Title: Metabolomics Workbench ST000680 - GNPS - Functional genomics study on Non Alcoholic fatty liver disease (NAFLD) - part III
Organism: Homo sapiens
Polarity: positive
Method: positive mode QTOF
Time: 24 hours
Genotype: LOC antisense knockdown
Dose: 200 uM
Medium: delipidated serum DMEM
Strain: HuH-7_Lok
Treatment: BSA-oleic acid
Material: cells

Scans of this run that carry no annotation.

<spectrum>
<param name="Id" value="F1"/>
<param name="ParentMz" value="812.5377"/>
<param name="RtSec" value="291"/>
<mz>184.0765 311.2601 335.2555 337.2720 339.2881 359.2487 359.2672 361.2695 363.2898 387.2934 623.4922 623.5222 627.5182 627.5448 629.4515 629.4811 725.3146 753.4119 753.4493 754.5262 759.4696 759.5096 777.4893 794.4383 794.5554 795.5142 809.9608 812.5329</mz>
<i>3.0 3.6 3.4 8.1 7.5 1.5 2.9 6.9 2.4 4.6 0.9 0.7 1.2 3.1 2.4 2.3 1.2 1.0 9.5 1.8 0.8 0.8 3.9 0.8 4.7 13.7 1.0 100.0</i>
</spectrum>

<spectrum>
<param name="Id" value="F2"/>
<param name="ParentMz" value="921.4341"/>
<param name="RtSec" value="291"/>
<mz>301.1409 643.2909 921.4429</mz>
<i>17.9 100.0 68.7</i>
</spectrum>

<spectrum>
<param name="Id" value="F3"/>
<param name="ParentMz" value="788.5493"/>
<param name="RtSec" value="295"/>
<mz>184.0725 185.0759 219.1790 311.2564 334.1758 335.2592 337.2727 339.2905 352.1881 363.2881 363.3060 570.3464 599.4760 599.4994 603.4841 603.5176 629.5166 643.2995 647.4832 728.4893 732.4603 732.5023 735.4907 753.4965 753.5331 770.5055 770.5615 771.5084</mz>
<i>61.7 4.3 9.3 40.6 13.9 13.8 77.0 31.7 14.8 41.5 10.6 21.3 5.8 12.5 10.9 18.7 5.3 6.6 16.0 4.2 4.3 4.3 17.1 4.3 7.2 52.1 100.0 68.8</i>
</spectrum>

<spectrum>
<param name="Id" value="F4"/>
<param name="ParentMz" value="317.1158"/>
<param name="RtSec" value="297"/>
<mz>86.0965 256.9640 282.2502 300.2665 317.1123</mz>
<i>4.6 13.8 7.4 7.7 100.0</i>
</spectrum>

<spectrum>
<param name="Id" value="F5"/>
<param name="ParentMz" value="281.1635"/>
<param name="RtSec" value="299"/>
<mz>121.0262 123.0334 149.0238 150.0264 151.0270 205.0877 206.0894 207.0902</mz>
<i>5.7 4.0 57.5 90.2 100.0 4.9 10.1 17.1</i>
</spectrum>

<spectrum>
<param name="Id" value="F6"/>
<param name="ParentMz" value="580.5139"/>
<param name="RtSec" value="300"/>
<mz>89.0615 133.0877 141.1618 177.1091 283.1754 301.1420 302.1431 423.3286 562.5049 578.6486 580.5126</mz>
<i>1.9 1.9 2.3 2.0 10.0 22.8 27.0 8.4 2.7 1.4 100.0</i>
</spectrum>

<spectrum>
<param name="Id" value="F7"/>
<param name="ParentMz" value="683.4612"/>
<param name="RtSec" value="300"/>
<mz>59.0621 301.1445 500.4526 567.2617 623.3105 624.4810 683.4629</mz>
<i>7.8 2.4 4.1 3.3 2.3 4.6 100.0</i>
</spectrum>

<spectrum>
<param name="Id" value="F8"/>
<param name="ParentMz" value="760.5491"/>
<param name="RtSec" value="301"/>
<mz>184.0732 601.5190 619.5031 702.5099 742.5358 760.5530</mz>
<i>16.0 19.4 2.0 20.2 48.4 100.0</i>
</spectrum>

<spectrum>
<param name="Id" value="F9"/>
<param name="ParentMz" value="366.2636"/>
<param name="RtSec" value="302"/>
<mz>88.1131 279.0944 284.2911 366.2638</mz>
<i>100.0 4.2 8.8 30.0</i>
</spectrum>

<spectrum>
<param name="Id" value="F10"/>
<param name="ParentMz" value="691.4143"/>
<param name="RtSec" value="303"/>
<mz>184.0739 185.0739 301.1421 413.2669 691.4178</mz>
<i>36.2 4.5 30.4 100.0 37.1</i>
</spectrum>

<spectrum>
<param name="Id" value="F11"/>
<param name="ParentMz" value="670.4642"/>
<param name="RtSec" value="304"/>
<mz>119.0830 239.2392 367.2824 385.2848 385.3020 490.4683 501.3635 519.3691 653.4443 668.3326</mz>
<i>15.8 11.6 9.1 9.4 18.7 7.9 29.0 60.7 100.0 4.1</i>
</spectrum>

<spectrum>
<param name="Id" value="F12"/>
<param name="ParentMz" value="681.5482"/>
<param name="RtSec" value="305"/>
<mz>184.0762 468.4734 492.4845 498.4851 509.1697 565.2574 621.2952 621.3170 621.4792 622.4724 664.4572 681.5464</mz>
<i>1.9 4.4 1.4 13.9 1.7 2.9 3.0 4.1 1.1 24.1 6.8 100.0</i>
</spectrum>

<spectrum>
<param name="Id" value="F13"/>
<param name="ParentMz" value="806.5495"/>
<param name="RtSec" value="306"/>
<mz>184.0732 563.3592 621.4810 647.4446 647.4994 676.4471 748.5444 788.5338 788.5625 806.5500</mz>
<i>12.6 1.8 2.6 2.4 4.7 2.0 34.1 5.9 1.7 100.0</i>
</spectrum>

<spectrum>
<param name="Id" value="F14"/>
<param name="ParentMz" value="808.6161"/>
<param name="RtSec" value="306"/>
<mz>184.0731 623.5023 649.5029 749.4662 750.5568 790.5518</mz>
<i>20.1 66.2 4.7 8.7 100.0 4.4</i>
</spectrum>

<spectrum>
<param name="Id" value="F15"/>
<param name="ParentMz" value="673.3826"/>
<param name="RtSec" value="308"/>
<mz>184.0738 313.2719 532.4109 638.4902 647.6151 655.5557 656.4944 673.3749</mz>
<i>47.3 8.6 11.2 36.9 80.5 18.7 49.9 100.0</i>
</spectrum>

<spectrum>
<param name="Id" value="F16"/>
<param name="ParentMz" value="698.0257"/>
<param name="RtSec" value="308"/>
<mz>514.4562 515.4671 638.4507 639.4498</mz>
<i>69.5 8.3 100.0 20.1</i>
</spectrum>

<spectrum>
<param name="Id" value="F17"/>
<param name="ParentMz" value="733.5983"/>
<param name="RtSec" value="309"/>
<mz>184.0730 455.3124 574.4843 592.5021 675.5413</mz>
<i>25.4 6.7 4.2 5.2 100.0</i>
</spectrum>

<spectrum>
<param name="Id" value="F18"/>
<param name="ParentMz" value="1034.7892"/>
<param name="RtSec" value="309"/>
<mz>413.2604 414.2687 643.2836 643.3229 644.2916 644.3382 644.5532 678.4889 697.5292 700.4746 798.5741 814.5616 1016.6458 1034.7765 1034.7992</mz>
<i>37.9 20.1 36.2 12.5 20.9 8.4 8.4 8.6 100.0 26.1 4.7 9.4 21.0 63.6 26.5</i>
</spectrum>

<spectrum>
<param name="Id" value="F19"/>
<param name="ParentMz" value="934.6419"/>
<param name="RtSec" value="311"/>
<mz>415.1738 471.2364 527.2996 563.2241 581.2350 583.3593 619.2903 637.2988 639.4277 675.3511 693.3645 731.4155 749.4249 787.4796 805.4901 843.5345 861.5557 917.5961 934.6386</mz>
<i>3.7 5.2 8.9 2.3 5.1 1.8 2.9 7.2 1.7 4.7 11.2 7.5 18.8 1.8 5.5 1.5 2.6 0.8 100.0</i>
</spectrum>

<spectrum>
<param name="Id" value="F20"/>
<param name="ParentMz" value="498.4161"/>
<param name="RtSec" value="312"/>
<mz>165.0895 193.0853 211.0995 298.2679 372.9775 463.3758 481.3812 498.4155</mz>
<i>30.2 28.3 8.8 4.5 8.8 100.0 6.9 23.9</i>
</spectrum>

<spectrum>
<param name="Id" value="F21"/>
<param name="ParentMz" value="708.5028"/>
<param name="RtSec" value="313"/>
<mz>88.1154 184.0771 313.2740 371.3301 381.3071 429.2405 430.2475 454.2842 523.4747 524.5131 525.4940 549.4733 649.4236 649.4919 649.5305 650.5175 673.4854 691.4941 700.4797 701.5515</mz>
<i>12.3 4.2 100.0 12.0 4.6 8.5 10.9 8.3 23.1 16.0 24.9 16.4 15.8 37.5 5.9 61.1 9.1 6.1 8.2 6.2</i>
</spectrum>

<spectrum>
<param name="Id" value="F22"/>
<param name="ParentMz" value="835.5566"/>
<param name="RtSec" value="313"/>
<mz>184.0723 219.1727 364.1859 493.4791 526.2728 575.5002 582.3570 776.5769 777.5759 835.5568</mz>
<i>9.1 5.5 7.8 4.1 4.2 8.1 4.8 7.6 100.0 56.2</i>
</spectrum>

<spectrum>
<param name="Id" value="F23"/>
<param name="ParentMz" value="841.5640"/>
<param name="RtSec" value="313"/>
<mz>184.0688 338.2808 339.2852 340.2958 341.2887 342.2981 363.2814 364.2936 385.2704 386.2777 387.2783 388.2989 390.3240 392.2868 652.5139 658.5410 754.5109 781.5367 782.5300 783.5326 788.5267 806.5086 806.5461 823.5480 823.5962 824.5463 824.5967 841.5697</mz>
<i>3.7 1.8 8.8 18.3 15.8 6.2 2.8 4.0 6.3 13.5 11.5 2.6 2.3 2.5 3.0 5.5 2.7 1.9 2.6 6.0 10.5 5.3 6.5 9.4 5.2 27.4 3.6 100.0</i>
</spectrum>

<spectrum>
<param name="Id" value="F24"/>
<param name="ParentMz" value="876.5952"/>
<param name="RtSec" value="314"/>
<mz>377.3050 385.2727 599.5021 859.5306</mz>
<i>5.0 4.1 100.0 19.4</i>
</spectrum>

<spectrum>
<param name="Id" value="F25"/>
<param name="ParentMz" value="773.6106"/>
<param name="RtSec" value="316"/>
<mz>184.0725 185.0749 337.2721 339.2907 365.3091 588.5160 714.4775 755.5250</mz>
<i>77.9 9.1 78.0 100.0 4.1 5.1 4.0 16.0</i>
</spectrum>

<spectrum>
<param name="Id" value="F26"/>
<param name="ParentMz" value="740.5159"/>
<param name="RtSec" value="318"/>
<mz>184.0728 549.4849 550.4911 551.4881 599.5031 680.4789 681.4432 723.5036 723.5500 740.5208</mz>
<i>10.3 5.2 5.6 22.3 4.2 1.0 3.4 3.0 1.3 100.0</i>
</spectrum>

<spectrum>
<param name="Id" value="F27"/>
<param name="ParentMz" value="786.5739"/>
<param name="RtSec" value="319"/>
<mz>184.0731 601.5111 627.5315 645.5461 728.5222 768.5514 786.5690</mz>
<i>18.4 10.8 4.3 6.3 81.2 5.5 100.0</i>
</spectrum>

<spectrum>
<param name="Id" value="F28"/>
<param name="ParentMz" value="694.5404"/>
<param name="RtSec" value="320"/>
<mz>125.0014 184.0719 185.0737 219.1643 473.2671 579.5287 659.5206 677.4183 677.4642 677.5554 683.5673 684.5519 684.5661 692.3062 694.5315</mz>
<i>1.2 14.8 1.0 0.8 1.3 12.6 0.8 1.8 1.4 0.8 1.4 0.6 1.5 1.2 100.0</i>
</spectrum>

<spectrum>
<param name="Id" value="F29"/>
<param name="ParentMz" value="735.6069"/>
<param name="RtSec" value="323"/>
<mz>184.0719 339.2868 340.2896 549.4891 550.4867 677.5559</mz>
<i>21.9 4.7 6.8 11.3 100.0 85.2</i>
</spectrum>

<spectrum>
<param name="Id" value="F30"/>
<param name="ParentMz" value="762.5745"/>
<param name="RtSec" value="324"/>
<mz>184.0729 577.5101 704.5212 762.5698</mz>
<i>15.0 4.1 100.0 34.2</i>
</spectrum>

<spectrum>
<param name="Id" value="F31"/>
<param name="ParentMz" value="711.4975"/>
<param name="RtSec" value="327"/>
<mz>528.4730 652.4652</mz>
<i>58.3 100.0</i>
</spectrum>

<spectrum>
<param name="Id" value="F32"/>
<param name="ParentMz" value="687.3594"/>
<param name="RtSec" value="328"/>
<mz>184.0743 391.2829 392.2888 545.4510 546.4589</mz>
<i>4.6 9.1 8.0 10.4 100.0</i>
</spectrum>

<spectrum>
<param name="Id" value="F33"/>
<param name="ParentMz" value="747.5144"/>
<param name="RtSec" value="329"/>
<mz>184.0737 575.5011 689.5577</mz>
<i>25.5 23.3 100.0</i>
</spectrum>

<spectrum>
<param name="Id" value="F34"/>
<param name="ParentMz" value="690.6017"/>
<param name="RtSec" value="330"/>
<mz>184.0731 185.0761 672.5486</mz>
<i>100.0 22.4 5.2</i>
</spectrum>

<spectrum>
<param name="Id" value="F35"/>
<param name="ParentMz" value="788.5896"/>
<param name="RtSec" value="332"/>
<mz>184.0729 730.5369 788.5875</mz>
<i>14.0 100.0 28.0</i>
</spectrum>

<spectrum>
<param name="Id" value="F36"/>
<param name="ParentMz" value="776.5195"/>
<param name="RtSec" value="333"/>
<mz>146.9821 184.0723 267.0011 281.0508 341.0142 355.0699 371.1000 429.0886 503.1141 522.3446 524.3675 593.4561 717.4467 718.5358 730.5425 731.5376 758.5646</mz>
<i>4.4 71.8 4.8 5.2 4.4 12.3 11.3 8.7 7.1 4.5 4.4 35.9 40.2 100.0 16.3 17.2 10.9</i>
</spectrum>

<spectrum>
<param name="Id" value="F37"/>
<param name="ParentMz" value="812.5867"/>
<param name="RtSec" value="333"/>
<mz>184.0731 625.5142 626.5225 627.5244 754.5370</mz>
<i>13.4 8.1 14.6 53.0 100.0</i>
</spectrum>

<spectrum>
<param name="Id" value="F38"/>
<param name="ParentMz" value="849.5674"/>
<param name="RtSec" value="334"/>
<mz>184.0723 185.0756 250.2549 251.2557 506.4958 507.4797 507.5082 525.5002 549.4722 589.5073 589.5339 649.5230 650.5287 704.4980 704.5214 731.5463 791.6005 831.5847 831.6183 832.5523 832.5899</mz>
<i>23.6 5.5 7.9 7.1 16.6 16.8 23.2 10.8 5.5 11.0 16.2 100.0 4.7 9.0 13.2 45.1 8.6 34.8 23.9 35.4 7.1</i>
</spectrum>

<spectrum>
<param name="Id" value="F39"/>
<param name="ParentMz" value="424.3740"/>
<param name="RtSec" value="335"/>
<mz>71.0897 83.0842 90.0199 172.0982 239.1554 383.3274 383.3585 407.2365 424.3787</mz>
<i>9.5 4.4 4.6 14.7 9.9 33.8 9.4 9.7 100.0</i>
</spectrum>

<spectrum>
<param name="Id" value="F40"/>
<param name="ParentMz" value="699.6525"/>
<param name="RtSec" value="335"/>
<mz>262.2513 263.2543 501.4838 518.4918 519.4957 537.5115 681.5433 699.6498</mz>
<i>9.6 9.8 2.3 5.2 19.6 2.6 56.4 100.0</i>
</spectrum>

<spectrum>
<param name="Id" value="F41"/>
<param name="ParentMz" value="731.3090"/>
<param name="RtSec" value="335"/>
<mz>124.9997 184.0727 185.0757 729.2043</mz>
<i>5.4 100.0 31.8 7.6</i>
</spectrum>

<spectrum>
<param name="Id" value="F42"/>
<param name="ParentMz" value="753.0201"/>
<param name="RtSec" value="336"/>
<mz>146.9816 184.0735 547.4651 563.5063 564.5049 569.4499 570.4513 693.4424 694.4464 751.1263 753.0211</mz>
<i>13.9 7.8 16.0 18.3 7.2 85.6 15.9 100.0 23.7 4.6 17.7</i>
</spectrum>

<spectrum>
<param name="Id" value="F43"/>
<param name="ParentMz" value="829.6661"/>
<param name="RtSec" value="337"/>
<mz>184.0731 185.0774 339.2867 340.2934 375.2882 376.2916 388.2933 476.3118 477.3118 548.4805 575.2822 640.5435 769.4879 770.4686 794.5228 794.5554 811.6092 811.6791 812.5521 829.6692</mz>
<i>49.2 4.5 24.8 21.4 18.1 18.2 2.4 2.2 2.1 3.0 3.3 2.4 9.8 2.1 3.6 5.4 24.6 2.8 19.0 100.0</i>
</spectrum>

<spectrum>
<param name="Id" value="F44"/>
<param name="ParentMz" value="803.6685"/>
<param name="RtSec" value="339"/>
<mz>184.0726 219.1740 220.1775 221.1805 730.4715 786.5301</mz>
<i>5.3 100.0 81.3 20.8 4.3 33.5</i>
</spectrum>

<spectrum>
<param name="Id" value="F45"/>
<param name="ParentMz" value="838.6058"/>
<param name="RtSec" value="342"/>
<mz>184.0732 780.5526 838.5946</mz>
<i>11.0 100.0 31.0</i>
</spectrum>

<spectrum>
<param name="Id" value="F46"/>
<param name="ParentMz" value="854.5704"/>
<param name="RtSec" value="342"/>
<mz>184.0727 577.5134 794.4943 836.5844 837.5089 837.5541 854.5674</mz>
<i>12.3 12.2 0.6 0.7 0.7 1.5 100.0</i>
</spectrum>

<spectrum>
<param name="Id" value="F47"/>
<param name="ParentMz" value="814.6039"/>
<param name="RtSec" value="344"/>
<mz>184.0725 756.5535 814.6024</mz>
<i>11.6 100.0 32.1</i>
</spectrum>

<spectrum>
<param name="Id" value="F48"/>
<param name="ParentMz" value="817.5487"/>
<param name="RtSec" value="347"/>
<mz>179.1054 184.0732 219.1732 235.1714 339.2921 340.2948 363.2893 364.2912 476.2783 601.5121 601.5562 628.5541 632.3351 688.3779 688.4020 730.5374 744.4542 758.5784 759.5605 764.5316 782.5491 799.5453 800.5084 800.5477 817.5416</mz>
<i>6.9 4.2 29.2 1.9 5.9 5.0 4.0 6.0 1.3 4.8 1.4 2.8 2.1 1.3 1.7 6.3 8.7 1.7 10.5 11.5 5.9 1.9 2.0 5.5 100.0</i>
</spectrum>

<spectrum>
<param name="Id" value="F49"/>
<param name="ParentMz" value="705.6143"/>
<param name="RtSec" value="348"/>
<mz>125.0002 184.0730 185.0761 186.0775 687.5672 703.3238</mz>
<i>4.3 100.0 51.6 25.0 9.6 5.1</i>
</spectrum>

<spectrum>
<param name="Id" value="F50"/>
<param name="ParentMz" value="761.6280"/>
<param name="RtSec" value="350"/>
<mz>184.0728 703.5739</mz>
<i>20.5 100.0</i>
</spectrum>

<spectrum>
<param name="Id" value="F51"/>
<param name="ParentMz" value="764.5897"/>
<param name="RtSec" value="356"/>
<mz>184.0738 579.5240 623.5031 706.5388 764.5795</mz>
<i>17.9 4.9 13.0 100.0 37.2</i>
</spectrum>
